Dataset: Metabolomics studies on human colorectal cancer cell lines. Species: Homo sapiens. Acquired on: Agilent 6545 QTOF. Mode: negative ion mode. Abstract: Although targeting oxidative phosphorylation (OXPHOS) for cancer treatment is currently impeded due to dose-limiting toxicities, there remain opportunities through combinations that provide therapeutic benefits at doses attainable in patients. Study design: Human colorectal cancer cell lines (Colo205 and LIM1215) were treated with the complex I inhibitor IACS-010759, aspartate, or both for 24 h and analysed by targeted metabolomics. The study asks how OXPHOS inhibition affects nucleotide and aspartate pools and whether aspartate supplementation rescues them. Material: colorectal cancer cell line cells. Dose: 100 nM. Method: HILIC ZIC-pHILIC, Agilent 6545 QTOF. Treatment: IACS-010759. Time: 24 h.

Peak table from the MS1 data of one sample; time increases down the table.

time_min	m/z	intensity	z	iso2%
2.08	603.983	8.0e3	-	-
2.08	139.004	7.6e3	-	-
2.08	726.609	7.2e3	-	-
2.08	534.581	6.6e3	-	-
2.10	325.541	1.1e4	-	-
2.10	852.181	1.1e4	-	-
2.10	206.009	1.1e4	1	-
2.10	707.597	1.1e4	-	-
2.10	251.031	1.0e4	-	-
2.10	138.033	1.0e4	-	-
2.10	325.046	1.0e4	-	-
2.10	233.039	1.0e4	-	-
2.10	298.056	8.7e3	-	-
2.10	483.737	8.7e3	-	-
2.10	164.051	8.5e3	-	-
2.10	816.157	8.4e3	-	-
2.10	853.173	8.4e3	1	-
2.10	670.103	8.1e3	1	-
2.10	688.116	8.0e3	1	-
2.10	165.019	8.0e3	-	-
2.10	669.113	8.0e3	-	-
2.10	725.609	7.8e3	-	-
2.10	721.159	7.6e3	1	-
2.10	199.087	7.6e3	-	-
2.10	836.159	7.6e3	-	-
2.10	316.534	7.5e3	-	-
2.10	477.400	7.2e3	-	-
2.10	345.086	6.9e3	-	-
2.10	472.066	6.9e3	-	-
2.10	1035.145	6.6e3	-	-
2.10	335.044	6.6e3	-	-
2.10	189.047	6.6e3	-	-
2.10	165.036	6.5e3	-	-
2.10	208.042	6.3e3	-	-
2.10	271.072	6.1e3	-	-
2.10	139.019	6.1e3	-	-
2.10	346.119	6.0e3	-	-
2.10	316.045	5.9e3	-	-
2.10	611.420	5.8e3	-	-
2.10	423.083	5.8e3	-	-
2.10	300.051	5.7e3	-	-
2.10	206.026	5.7e3	-	-
2.10	325.068	5.6e3	-	-
2.10	504.066	5.6e3	-	-
2.10	449.062	5.5e3	-	-
2.10	606.086	5.5e3	-	-
2.10	808.640	5.4e3	-	-
2.10	834.167	5.4e3	-	-
2.10	295.039	5.3e3	-	-
2.10	739.172	5.3e3	-	-
2.10	516.079	4.7e3	-	-
2.10	147.009	4.6e3	-	-
2.10	525.082	4.6e3	-	-
2.10	467.075	4.6e3	-	-
2.10	450.093	4.4e3	-	-
2.10	572.089	4.2e3	-	-
2.10	630.117	3.9e3	-	-
2.10	445.071	3.8e3	-	-
2.10	449.088	3.6e3	-	-
2.10	555.110	3.6e3	-	-
2.10	376.051	3.5e3	-	-
2.10	460.089	3.4e3	-	-
2.10	107.038	3.2e3	-	-
2.10	1007.001	3.2e3	-	-
2.10	212.072	3.1e3	-	-
2.10	502.571	2.9e3	-	-
2.10	96.009	2.9e3	-	-
2.10	617.759	2.8e3	-	-
2.10	489.409	2.6e3	-	-
2.10	494.085	2.3e3	-	-
2.11	405.072	1.0e4	-	-
2.11	303.545	7.6e3	-	-
2.11	405.095	6.4e3	-	-
2.11	505.048	5.4e3	-	-
2.11	457.062	4.9e3	-	-
2.11	343.058	4.8e3	-	-
2.11	345.108	4.5e3	-	-
2.11	870.189	4.4e3	-	-
2.11	314.031	4.3e3	-	-
2.11	158.009	4.3e3	-	-
2.11	254.042	3.8e3	-	-
2.11	624.091	3.7e3	-	-
2.11	240.999	3.6e3	-	-
2.11	162.019	3.1e3	-	-
2.11	503.578	3.1e3	-	-
2.11	158.025	3.1e3	-	-
2.11	668.117	2.9e3	-	-
2.11	512.072	2.6e3	-	-
2.11	88.988	2.6e3	-	-
2.11	236.027	2.6e3	-	-
2.11	394.068	2.5e3	-	-
2.11	407.575	2.4e3	-	-
2.11	469.403	2.4e3	-	-
2.11	762.132	2.4e3	-	-
2.12	282.041	9.9e3	-	-
2.12	344.062	9.4e3	-	-
2.12	282.060	7.1e3	-	-
2.12	121.029	6.7e3	-	-
2.12	281.055	6.2e3	-	-
2.12	376.030	6.0e3	-	-
